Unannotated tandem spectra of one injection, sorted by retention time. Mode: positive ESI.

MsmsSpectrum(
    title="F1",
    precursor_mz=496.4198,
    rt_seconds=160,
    mass_to_charge=[496.418, 479.428, 479.391, 478.351, 478.313, 461.402, 461.360, 443.391, 443.354, 415.366, 313.267, 283.211, 283.178, 239.144, 217.021, 184.073, 177.114, 133.087, 125.004, 104.111, 100.113, 89.061],
    rel=[100, 3, 46, 1, 2, 4, 4, 3, 3, 1, 3, 2, 47, 5, 3, 28, 10, 11, 2, 6, 2, 7]
)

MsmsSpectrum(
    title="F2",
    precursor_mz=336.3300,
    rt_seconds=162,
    mass_to_charge=[336.328, 319.319, 319.296, 237.079, 195.050, 195.031, 150.099, 129.064, 115.053, 83.047, 81.072],
    rel=[100, 41, 11, 35, 13, 48, 4, 3, 7, 11, 8]
)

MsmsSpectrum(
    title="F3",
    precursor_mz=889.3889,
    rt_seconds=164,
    mass_to_charge=[889.380, 831.353, 831.312, 695.353, 253.088, 195.036, 116.966, 59.063],
    rel=[26, 1, 1, 26, 100, 25, 1, 8]
)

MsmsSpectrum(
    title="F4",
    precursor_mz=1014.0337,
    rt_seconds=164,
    mass_to_charge=[1014.025, 975.455, 975.431, 975.401, 894.252, 737.415, 737.376, 736.416, 696.357, 695.375, 695.345, 659.290, 655.344, 655.309, 654.335, 638.305, 637.301, 582.253, 581.245, 526.211, 376.322, 100.112],
    rel=[34, 4, 13, 3, 3, 42, 10, 74, 7, 4, 5, 2, 5, 5, 25, 48, 100, 3, 21, 3, 2, 4]
)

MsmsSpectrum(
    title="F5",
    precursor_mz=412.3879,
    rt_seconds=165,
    mass_to_charge=[412.391, 394.280, 377.246, 352.044, 293.011, 292.990, 232.982, 218.021, 217.030, 217.020, 217.011, 163.158, 148.889, 109.105, 100.130, 100.113, 59.063],
    rel=[100, 9, 6, 16, 27, 11, 38, 21, 5, 4, 5, 4, 8, 2, 3, 14, 47]
)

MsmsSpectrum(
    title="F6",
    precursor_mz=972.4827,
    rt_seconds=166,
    mass_to_charge=[972.492, 654.330, 638.309, 638.287, 637.302, 635.264, 581.236, 525.192],
    rel=[6, 22, 1, 1, 100, 2, 16, 2]
)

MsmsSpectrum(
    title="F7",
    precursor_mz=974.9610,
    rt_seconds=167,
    mass_to_charge=[974.956, 966.438, 944.332, 776.409, 659.284, 655.339, 654.355, 654.317, 640.318, 639.312, 639.290, 638.341, 638.299, 637.301, 581.262, 581.228, 525.188],
    rel=[1, 5, 1, 2, 76, 4, 6, 14, 3, 5, 2, 6, 8, 100, 6, 13, 4]
)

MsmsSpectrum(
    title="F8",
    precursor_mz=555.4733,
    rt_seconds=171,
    mass_to_charge=[555.470, 538.430, 538.149, 495.283, 495.233, 451.210, 391.253, 372.100, 371.099, 356.071, 355.069, 282.051, 281.050, 268.000, 267.002, 224.072, 224.058, 223.063, 208.031, 207.035, 195.036, 59.063],
    rel=[100, 5, 5, 5, 3, 4, 3, 34, 14, 31, 13, 6, 7, 4, 4, 3, 4, 8, 4, 3, 4, 21]
)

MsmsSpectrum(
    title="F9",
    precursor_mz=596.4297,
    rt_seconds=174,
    mass_to_charge=[579.493, 579.388, 578.477, 561.486, 543.477, 543.368, 538.380, 525.462, 468.361, 449.360, 427.354, 405.376, 403.356, 402.201, 293.246, 279.235, 277.070, 194.064, 161.060, 141.017, 137.060, 100.114],
    rel=[9, 3, 4, 58, 17, 22, 9, 6, 8, 2, 5, 2, 100, 2, 2, 3, 2, 3, 2, 3, 26, 2]
)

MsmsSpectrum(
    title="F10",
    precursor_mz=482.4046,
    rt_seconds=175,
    mass_to_charge=[482.399, 465.406, 465.380, 465.361, 465.316, 464.293, 447.383, 429.375, 383.339, 341.302, 283.174, 267.020, 239.155, 223.061, 195.035, 177.110, 133.085, 89.058],
    rel=[100, 12, 3, 13, 6, 2, 11, 16, 7, 10, 56, 3, 1, 4, 6, 1, 12, 8]
)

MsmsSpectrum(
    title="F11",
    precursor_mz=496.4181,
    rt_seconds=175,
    mass_to_charge=[496.419, 479.430, 479.383, 478.340, 478.310, 461.400, 438.904, 313.266, 283.191, 283.173, 258.125, 221.135, 184.094, 184.074, 177.110, 133.085, 124.998, 104.116, 89.071, 89.061, 86.098, 71.089],
    rel=[100, 10, 25, 5, 2, 17, 5, 4, 8, 46, 2, 3, 3, 33, 12, 18, 2, 2, 2, 4, 3, 1]
)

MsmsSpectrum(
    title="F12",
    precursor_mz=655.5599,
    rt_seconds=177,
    mass_to_charge=[655.559, 638.305, 636.272, 582.244, 581.255, 581.231, 526.188, 525.177, 444.345, 394.087, 393.091, 338.027, 319.194, 59.063],
    rel=[31, 100, 1, 33, 3, 2, 5, 2, 3, 1, 1, 1, 1, 4]
)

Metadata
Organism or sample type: Homo sapiens
Time: baseline before first ECT
Method: QTOF positive mode
Clinical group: treatment-resistant depression
Material: blood plasma
Treatment: electroconvulsive therapy
Project: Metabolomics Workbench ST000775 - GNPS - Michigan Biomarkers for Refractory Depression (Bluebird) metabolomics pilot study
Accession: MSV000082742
